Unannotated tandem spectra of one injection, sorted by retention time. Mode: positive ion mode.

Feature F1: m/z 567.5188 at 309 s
221.1695 6; 255.8615 6; 281.3090 9; 282.2864 8; 299.3091 6; 310.3088 29; 311.2843 7; 327.3318 6
342.1563 6; 372.2029 6; 378.2461 7; 514.4803 5; 517.3885 7; 545.2103 7; 548.3471 7; 549.4265 6
549.4911 8; 550.5098 12; 551.5124 8; 565.4280 7; 565.5677 23; 567.5153 100

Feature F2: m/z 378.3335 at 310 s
112.1203 4; 204.7581 5; 219.1325 4; 222.1505 6; 230.2609 3; 239.0389 7; 307.1581 5; 311.1826 13
316.0417 4; 328.7834 5; 332.2904 5; 360.2818 6; 376.2542 4; 376.3017 8; 378.3329 100

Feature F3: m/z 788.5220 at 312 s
87.0438 8; 101.0967 8; 145.1283 14; 163.1129 10; 184.0754 14; 217.1769 12; 242.8400 8; 301.1594 8
303.1163 8; 303.8011 9; 310.6963 9; 424.0986 9; 455.7961 9; 457.0551 9; 491.4358 8; 552.4109 11
563.4183 9; 753.4880 8; 786.6004 8; 786.8403 9; 786.9960 10; 788.5176 100

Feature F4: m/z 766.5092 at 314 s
115.0745 11; 147.0947 13; 184.0748 14; 185.8872 10; 263.1241 13; 279.2304 10; 303.8501 14; 322.2287 12
341.0007 10; 437.1947 15; 438.1993 16; 463.1785 10; 473.3227 13; 537.1240 9; 564.8365 16; 576.4793 12
622.7469 13; 641.9865 10; 703.2957 13; 716.5007 10; 764.2308 10; 766.5048 100

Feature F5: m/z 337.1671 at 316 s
130.9995 12; 139.0089 16; 167.0332 8; 170.9946 13; 171.0305 16; 174.9898 12; 178.9864 8; 180.0434 9
180.9827 9; 182.9933 9; 183.0322 9; 185.0095 15; 186.9949 9; 193.0216 12; 203.0171 15; 213.0169 9
227.0494 8; 241.0540 11; 253.0739 9; 257.0715 8; 267.0945 15; 337.1654 100

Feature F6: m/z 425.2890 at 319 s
140.9048 9; 204.1870 4; 242.8497 5; 255.1583 8; 314.2767 5; 315.1225 6; 325.1212 10; 333.0629 6
387.3226 6; 388.3258 5; 397.1756 8; 405.3384 11; 423.1390 8; 423.1651 8; 425.2859 100

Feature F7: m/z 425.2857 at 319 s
137.0968 4; 190.1638 5; 210.0629 3; 230.9031 5; 252.2422 6; 253.1218 6; 255.2111 5; 275.1974 4
300.0979 4; 343.2907 7; 359.3342 5; 361.3076 5; 365.3364 4; 401.1909 4; 403.3727 5; 405.3146 4
405.3678 5; 406.3686 4; 407.1490 4; 420.2847 7; 423.1420 7; 425.2878 100

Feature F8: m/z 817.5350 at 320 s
171.1216 6; 177.1124 8; 179.1006 8; 184.0730 100; 207.0342 6; 212.9631 5; 300.1407 5; 302.1709 6
321.2324 13; 353.1892 5; 371.2625 6; 389.1134 6; 517.3781 5; 580.3537 5; 609.5372 6; 626.9827 6
663.3318 6; 712.9313 6; 815.2513 7; 815.5665 5; 815.6993 22; 817.5364 66

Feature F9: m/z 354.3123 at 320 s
81.0610 11; 99.0623 15; 117.0749 26; 125.0765 10; 127.0987 10; 131.0911 16; 136.1207 10; 137.1346 10
139.1424 13; 147.0826 15; 149.9553 10; 151.1186 11; 151.1491 12; 165.0872 10; 195.1581 10; 195.1806 11
212.1997 20; 273.2451 12; 295.2779 33; 313.2913 34; 331.3065 100; 332.3072 17

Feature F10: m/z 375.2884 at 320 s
80.9515 9; 175.0313 12; 228.1041 12; 299.9868 11; 332.9221 8; 337.1827 8; 341.1820 14; 375.2879 100

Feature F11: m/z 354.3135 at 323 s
75.0273 9; 77.0369 13; 89.0393 13; 99.0637 10; 101.0409 12; 103.0584 13; 107.0547 10; 118.0770 21
129.0728 11; 131.0952 21; 141.1592 12; 145.1020 11; 149.1000 10; 161.1006 10; 236.0699 10; 295.2913 13
311.2777 12; 313.2892 42; 331.3039 100; 332.3023 27; 339.3492 10; 354.3180 41

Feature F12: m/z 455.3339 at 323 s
93.0642 11; 135.1164 11; 143.0704 9; 157.1227 8; 163.1488 14; 197.1160 9; 205.1946 8; 209.0062 10
223.1998 11; 255.9520 9; 264.7110 8; 270.3139 9; 278.2388 9; 303.1972 9; 362.3053 9; 403.3641 17
404.3599 13; 431.0961 8; 439.3816 16; 453.2382 8; 453.3152 8; 455.3376 100

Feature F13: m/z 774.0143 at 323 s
148.1083 10; 164.9180 11; 189.1499 8; 207.1568 8; 217.1303 9; 248.1717 9; 268.9687 12; 319.2197 9
428.2246 8; 461.3175 12; 513.2900 14; 533.9966 10; 605.2081 8; 606.3747 9; 620.3829 10; 685.0772 8
736.4852 12; 748.1381 8; 754.1487 9; 771.0228 9; 771.4887 27; 774.0168 100

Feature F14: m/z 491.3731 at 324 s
96.0927 9; 125.0981 9; 133.0997 9; 151.1570 7; 163.1440 9; 237.1481 7; 269.2053 8; 290.1848 7
321.2427 9; 333.2266 7; 333.8919 8; 346.2868 8; 351.2421 7; 415.3632 8; 437.2799 7; 457.3549 9
459.3987 7; 471.3359 7; 475.3815 13; 489.3513 17; 489.4075 7; 491.3745 100

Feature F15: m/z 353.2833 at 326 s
109.0995 5; 131.0898 12; 147.0851 6; 149.1027 5; 151.1471 5; 153.0612 6; 167.0659 5; 174.9931 5
193.0283 5; 213.0455 9; 257.2286 5; 272.1859 6; 294.1613 8; 295.2766 6; 313.2937 7; 315.1822 8
331.3010 36; 351.0597 8; 351.1917 9; 351.2497 11; 351.3097 7; 353.2793 100

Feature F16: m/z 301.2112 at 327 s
95.0840 13; 97.1079 6; 117.0949 9; 128.0811 6; 132.0826 11; 184.8892 5; 230.9035 10; 258.2513 25
263.2347 9; 276.2646 31; 299.1797 9; 301.2141 100

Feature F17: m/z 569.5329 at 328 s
95.0859 1; 147.0870 1; 282.2812 2; 283.2765 1; 300.3052 1; 310.3334 2; 311.3150 1; 317.2478 1
328.3360 1; 336.7839 1; 469.4066 1; 527.2920 2; 531.4432 1; 549.4590 1; 551.5341 4; 552.5211 6
566.3779 2; 566.4422 3; 566.5762 2; 567.3520 3; 567.4020 2; 569.5323 100

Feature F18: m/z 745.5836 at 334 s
254.1476 14; 255.1420 9; 267.2655 19; 341.3151 22; 342.3087 13; 359.3073 14; 381.2959 82; 382.2998 100
383.3055 91; 384.3082 30; 385.2404 14; 387.2769 43; 387.7816 18; 388.2705 55; 388.7724 18; 436.2502 10
507.2907 8; 509.2768 9; 566.4259 60; 566.9366 43; 567.4214 12; 567.9260 9

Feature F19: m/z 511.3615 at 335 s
123.1176 11; 184.9503 11; 214.1617 13; 221.1920 11; 231.1550 12; 239.2372 10; 243.1416 11; 246.2480 11
259.1941 20; 263.1551 13; 264.1798 12; 279.2371 35; 281.2437 11; 283.2563 15; 341.3077 10; 363.2887 10
381.2929 11; 383.2042 10; 451.2083 22; 474.4034 11; 509.3319 11; 511.3577 100

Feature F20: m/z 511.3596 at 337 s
111.0660 5; 115.0749 6; 155.1031 7; 162.0847 8; 167.9548 11; 176.0667 7; 185.0833 8; 195.1319 6
205.1579 6; 231.1574 13; 233.0086 7; 240.9073 7; 308.9499 6; 323.1694 5; 335.2072 7; 407.0630 6
434.3715 7; 442.7319 6; 459.3770 6; 473.1860 6; 509.3536 8; 511.3588 100

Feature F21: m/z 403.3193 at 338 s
184.0714 4; 279.8211 4; 285.2712 6; 311.2923 3; 319.1483 5; 345.2393 3; 352.6834 4; 362.8157 6
363.0144 4; 373.2889 5; 378.0096 5; 384.3272 13; 389.3484 3; 400.9980 4; 401.1704 4; 401.2317 5
401.2984 7; 403.3180 100

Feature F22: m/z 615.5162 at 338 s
112.1211 28; 175.1507 26; 194.1064 35; 227.1153 25; 263.2650 28; 264.2500 29; 280.6937 28; 281.2321 31
287.2340 28; 299.2578 100; 337.2337 55; 361.2337 27; 405.2270 29; 447.3340 25; 453.3695 25; 459.1927 47
469.2271 26; 559.4688 51; 575.3220 50; 577.3613 29; 579.3651 24; 613.4564 75

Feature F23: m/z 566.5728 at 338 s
143.0731 10; 223.1042 12; 281.3015 30; 282.2744 78; 283.1912 11; 283.2813 24; 284.8222 12; 299.3061 27
307.2021 12; 309.3174 19; 310.3134 78; 327.3338 26; 339.2522 36; 507.3416 11; 515.4510 11; 520.3372 12
545.3944 11; 563.3607 16; 563.4257 100; 564.2590 10; 564.4298 26; 566.5709 44

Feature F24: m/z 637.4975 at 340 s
177.0928 6; 184.8883 6; 193.1307 7; 201.0611 8; 247.1701 10; 273.1664 6; 284.2639 9; 288.9201 10
306.8165 8; 359.2525 6; 361.2250 6; 366.7492 7; 559.4777 7; 565.5601 6; 579.3669 6; 590.3656 7
595.3419 10; 621.4017 7; 634.4092 6; 634.4609 16; 635.4833 23; 637.5019 100

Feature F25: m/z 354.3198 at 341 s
77.0068 11; 82.9454 10; 85.0974 12; 86.0642 9; 89.0356 11; 95.0163 10; 100.0606 9; 102.0423 11
127.0897 10; 131.0881 12; 139.0779 9; 153.1049 10; 223.1822 11; 295.2754 11; 297.2754 10; 301.2405 10
313.2924 49; 314.2880 13; 315.2963 11; 331.3019 100; 332.3089 19; 354.3180 50

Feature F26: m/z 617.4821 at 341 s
117.0516 6; 205.0838 6; 212.9129 6; 216.9330 6; 265.9420 6; 271.9264 6; 291.9368 9; 299.2563 17
337.2347 11; 339.2470 9; 413.9785 8; 423.7560 6; 476.0058 11; 477.9953 7; 479.3077 7; 540.0012 27
559.3578 6; 561.4902 6; 614.4512 10; 615.3746 7; 615.4600 61; 617.4800 100

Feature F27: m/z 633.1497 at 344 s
95.0865 4; 145.1242 3; 162.9835 3; 191.0057 4; 217.1981 4; 225.0688 3; 331.0956 6; 337.1655 4
337.2180 4; 357.0689 15; 361.0270 4; 367.2289 4; 373.0952 5; 374.1022 7; 430.1023 5; 431.0767 3
630.0764 7; 630.4224 5; 630.5197 4; 630.7344 4; 631.4598 6; 633.1532 100

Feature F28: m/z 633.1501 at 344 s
158.1565 2; 225.0596 4; 233.1154 2; 243.8401 2; 281.0499 3; 299.0565 3; 299.2625 2; 311.2716 2
355.0705 6; 357.0655 9; 358.0593 2; 361.0211 3; 371.0934 2; 372.1085 4; 373.1056 6; 374.0973 3
448.1294 2; 630.0819 4; 630.7427 2; 631.4522 6; 631.5640 2; 633.1493 100

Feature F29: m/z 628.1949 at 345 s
121.0158 15; 223.0653 44; 224.0663 14; 225.0412 15; 227.0482 15; 266.9995 21; 268.0040 16; 281.0512 15
297.0843 28; 299.0621 30; 301.0511 13; 331.1001 24; 355.0723 92; 356.0696 17; 357.0715 40; 359.0266 16
371.1009 100; 372.1081 54; 373.1015 13; 374.0965 17; 445.1198 22; 446.1188 18

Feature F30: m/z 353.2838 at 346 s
93.0394 95; 100.1145 59; 111.0806 64; 129.1511 66; 135.1168 59; 148.0823 53; 165.0174 45; 186.0006 34
195.8307 43; 206.0751 41; 249.2076 52; 285.0070 33; 295.2771 62; 295.8910 45; 303.0250 28; 316.1214 40
335.1582 41; 335.2545 34; 351.1067 100; 351.1815 41

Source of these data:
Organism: Homo sapiens
Acquired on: maXis
Data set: DrugMetabolism
Tags: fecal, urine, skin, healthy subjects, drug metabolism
